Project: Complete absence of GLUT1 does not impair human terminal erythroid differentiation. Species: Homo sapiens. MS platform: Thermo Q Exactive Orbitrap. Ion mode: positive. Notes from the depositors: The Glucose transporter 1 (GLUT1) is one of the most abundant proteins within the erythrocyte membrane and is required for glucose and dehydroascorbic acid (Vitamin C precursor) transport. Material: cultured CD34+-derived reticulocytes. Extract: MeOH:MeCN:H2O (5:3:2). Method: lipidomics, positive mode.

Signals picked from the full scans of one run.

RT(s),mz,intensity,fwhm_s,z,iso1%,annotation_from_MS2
154,396.395,2.1e5,5,-,-,
154,788.578,2.0e5,10,1,47,
154,786.562,1.6e5,10,1,47,
156,1007.662,3.8e5,5,-,-,
157,798.563,1.1e6,10,1,50,
157,419.315,1.0e6,7,1,28,
157,477.369,3.4e5,8,1,31,
157,808.511,3.0e5,5,1,49,C44H74NO10P [M+H]+
158,802.594,1.5e6,7,1,49,C44H85NO9P+
158,800.578,8.9e5,16,1,49,
158,738.506,3.6e5,9,-,-,
158,858.527,3.2e5,5,1,59,
158,824.578,2.8e5,12,1,56,
158,784.584,2.7e5,9,1,49,
158,764.521,2.1e5,9,1,52,
158,782.569,2.0e5,9,1,58,
158,369.352,1.8e5,5,-,-,
158,838.559,1.6e5,7,-,-,
158,746.510,1.5e5,8,1,56,
160,934.639,8.0e6,4,1,64,
160,975.665,5.3e6,5,1,65,
160,776.231,7.5e5,4,-,-,
160,834.527,5.8e5,5,-,-,
160,748.526,3.1e5,9,1,46,
160,722.511,2.9e5,10,1,45,
160,687.543,1.8e5,4,-,-,SM 33:2;O2; C38H75N2O6P [M+H]+
160,756.516,1.7e5,12,1,43,
161,860.542,5.5e5,5,1,54,
161,366.373,3.8e5,4,1,25,
161,433.331,2.6e5,7,1,32,
162,675.543,9.4e6,5,1,43,SM 32:1;O2; C37H75N2O6P [M+H]+
162,810.527,3.5e6,5,1,52,PS 38:5; C44H76NO10P [M+H]+
162,625.519,2.1e5,5,-,-,
163,828.608,2.2e5,8,1,40,
165,701.558,9.9e6,5,1,45,SM 34:2;O2; C39H77N2O6P [M+H]+
165,132.138,2.6e6,71,-,-,
165,429.372,1.6e6,4,-,-,C29H49O2+
165,798.527,3.5e5,5,-,-,
165,766.536,2.8e5,13,-,-,
165,704.522,2.5e5,4,-,-,PC 30:1; C38H74NO8P [M+H]+
165,723.487,2.5e5,4,1,40,
166,754.537,2.5e6,4,1,48,
166,836.542,9.4e5,8,1,52,PS 40:6; C46H78NO10P [M+H]+
166,447.346,6.2e5,8,1,29,
166,383.331,5.8e5,5,1,29,C27H43O+
166,862.558,5.6e5,5,1,61,
166,826.594,4.0e5,12,1,47,
166,778.537,3.6e5,7,1,50,
167,812.542,1.3e7,5,1,50,
167,730.537,2.2e6,5,1,44,C40H77NO8P+
167,689.558,2.2e6,4,1,42,
167,627.534,9.2e5,4,-,-,
167,1283.828,6.1e5,5,1,75,
167,737.499,4.1e5,6,-,-,
167,727.574,3.3e5,4,-,-,SM 36:3;O2; C41H79N2O6P [M+H]+
167,736.490,3.1e5,4,-,-,
167,788.590,2.9e5,4,1,51,
167,888.572,2.2e5,9,-,-,
167,1227.810,1.6e5,4,-,-,
169,834.524,1.0e6,5,1,43,
169,505.400,4.4e5,8,1,31,
170,780.552,5.8e6,5,1,49,
170,830.568,8.8e5,5,1,55,
170,838.605,7.3e5,5,1,52,
170,802.535,2.4e5,5,-,-,C44H78NNaO8P+
171,703.574,3.1e7,5,1,43,
171,756.552,4.8e6,6,1,46,PC 34:3; C42H78NO8P [M+H]+
171,706.537,3.7e6,4,-,-,
171,788.521,2.2e6,4,1,53,
171,462.146,1.9e6,5,-,-,
171,744.552,1.7e6,5,1,47,C41H79NO8P+
171,738.505,1.6e6,5,1,44,
171,838.557,1.5e6,6,1,47,
171,445.119,1.4e6,5,1,37,
171,768.552,1.4e6,5,1,45,
171,814.605,6.8e5,5,1,51,
171,1271.828,3.5e5,5,1,75,
171,864.573,3.4e5,5,-,-,
171,728.521,1.5e5,15,-,-,
173,841.578,4.5e5,6,-,-,
173,519.342,3.3e5,8,1,34,
173,856.582,2.3e5,5,1,53,PC 42:9; C50H82NO8P [M+H]+
173,786.503,2.3e5,5,-,-,
173,890.588,1.5e5,5,-,-,
174,806.567,1.2e7,8,1,50,C46H81NO8P+
174,732.552,1.2e7,5,1,44,
174,729.589,3.1e6,5,1,44,SM 36:2;O2; C41H81N2O6P [M+H]+
174,864.620,3.0e6,6,1,53,
174,764.521,2.7e6,6,1,48,
174,1251.837,1.8e6,5,1,78,
174,832.583,1.7e6,5,1,57,
174,1267.833,8.6e5,5,1,77,
174,770.567,7.7e5,5,1,44,
174,890.635,5.2e5,5,-,-,
174,828.550,4.8e5,6,1,61,
174,794.566,4.6e5,5,-,-,C45H81NO8P+
174,1226.806,4.0e5,5,1,72,
174,714.505,4.0e5,5,-,-,
175,782.567,1.9e8,5,1,49,
175,758.568,1.7e8,4,1,47,PC 34:2; C42H80NO8P [M+H]+
175,840.620,2.4e7,5,1,52,
175,816.620,1.8e7,4,1,48,
175,804.549,5.6e6,5,1,48,
175,1210.810,2.2e6,5,1,81,
175,184.073,1.6e6,10,-,-,
175,820.523,1.4e6,5,1,52,C42H81KNNaO8P+
175,796.524,1.3e6,4,1,38,
175,858.598,5.9e5,5,1,53,
175,814.533,4.3e5,4,1,53,
175,717.588,4.1e5,5,-,-,
175,259.169,1.8e5,8,-,-,
176,808.582,2.4e7,5,1,51,
176,866.635,3.2e6,5,1,50,
176,790.536,1.5e6,5,1,45,
176,722.511,2.3e5,4,-,-,
176,846.537,1.8e5,6,1,50,
176,1208.795,1.5e5,8,-,-,
178,740.521,2.4e7,5,1,47,
178,746.568,2.4e6,5,1,52,
178,834.598,2.3e6,6,1,54,PC 40:6; C48H84NO8P [M+H]+
178,716.521,1.8e6,6,-,-,C39H75NO8P+
178,762.503,1.3e6,6,1,47,
178,822.540,4.5e5,4,-,-,
178,892.651,3.6e5,5,1,39,
179,766.536,1.4e7,5,1,48,C43H77NO8P+
179,734.568,1.3e7,4,1,43,
179,766.572,5.9e6,5,1,49,
179,796.583,3.5e6,4,1,54,C45H83NO8P+
179,772.583,2.4e6,5,1,50,C43H83NO8P+
179,819.606,1.6e6,5,-,-,
179,748.526,9.9e5,5,1,44,
179,731.604,9.3e5,5,-,-,
179,790.572,5.8e5,7,1,52,
179,824.625,5.7e5,5,-,-,
179,860.614,5.2e5,6,1,50,PC 42:7; C50H86NO8P [M+H]+
179,756.550,5.0e5,4,1,57,
179,816.552,3.7e5,7,-,-,
179,369.351,1.5e5,13,-,-,
180,760.583,1.4e8,4,1,47,
180,768.588,1.7e7,5,1,48,PC O-36:4; C44H82NO7P [M+H]+
180,536.164,1.3e7,4,1,51,
180,818.636,1.3e7,4,1,50,
180,792.588,8.3e6,5,1,52,
180,744.588,3.4e6,4,1,43,
180,816.586,1.8e6,5,1,53,
180,826.641,1.7e6,5,-,-,
180,792.551,1.7e6,6,1,46,
180,742.573,1.3e6,4,1,51,
180,798.539,1.3e6,5,-,-,
180,774.541,9.7e5,6,1,47,C45H77NO7P+
180,850.641,9.1e5,5,1,53,
180,754.536,4.9e5,5,-,-,
180,876.657,3.2e5,5,1,52,
180,802.640,3.1e5,4,-,-,
180,828.652,2.7e5,5,-,-,
180,814.569,2.7e5,4,-,-,
180,807.636,2.7e5,5,-,-,
181,794.603,4.9e7,5,1,51,PC O-38:5; C46H84NO7P [M+H]+
181,852.656,5.4e6,4,-,-,
181,724.526,4.9e6,5,-,-,
181,868.651,2.2e6,5,1,52,
181,783.636,8.0e5,4,-,-,
181,726.538,6.7e5,5,1,32,
181,757.621,4.1e5,5,-,-,
181,878.670,3.8e5,5,1,54,
183,810.598,2.8e7,6,1,51,C46H84NO8P [M+H]+
183,786.599,1.9e7,5,1,48,
183,750.542,1.0e7,5,1,49,
183,1194.816,8.3e6,5,1,86,
183,820.618,3.4e6,6,1,49,
183,836.614,2.2e6,5,1,53,
183,718.537,2.0e6,6,-,-,
183,776.557,1.5e6,8,1,49,
183,844.652,1.4e6,5,-,-,
183,832.582,1.2e6,6,1,48,
183,772.524,6.7e5,5,1,48,
183,782.604,6.6e5,4,-,-,
183,848.555,2.5e5,5,1,66,
183,824.555,1.9e5,5,-,-,
183,818.569,1.8e5,8,-,-,
183,181.014,1.6e5,53,-,-,
184,768.553,1.1e7,5,1,46,
184,809.652,2.4e6,5,1,48,
184,774.599,1.6e6,5,1,50,
184,794.568,1.1e6,8,1,48,
184,790.535,1.0e6,5,1,46,
184,744.553,7.0e5,5,1,47,
184,862.631,2.4e5,5,-,-,
184,627.533,2.4e5,5,-,-,
184,846.634,2.4e5,5,1,52,
184,429.372,2.0e5,8,-,-,
184,831.636,1.9e5,9,-,-,
185,746.605,9.4e6,4,1,46,
185,140.986,2.2e5,53,-,-,
185,263.170,1.9e5,41,-,-,
186,772.620,4.3e6,5,1,49,PC O-36:2; C44H86NO7P [M+H]+
186,797.623,2.9e6,5,1,29,
186,822.635,2.5e6,5,1,51,PC O-40:5; C48H88NO7P [M+H]+
186,838.627,6.4e5,8,1,57,
186,835.667,4.3e5,5,1,49,
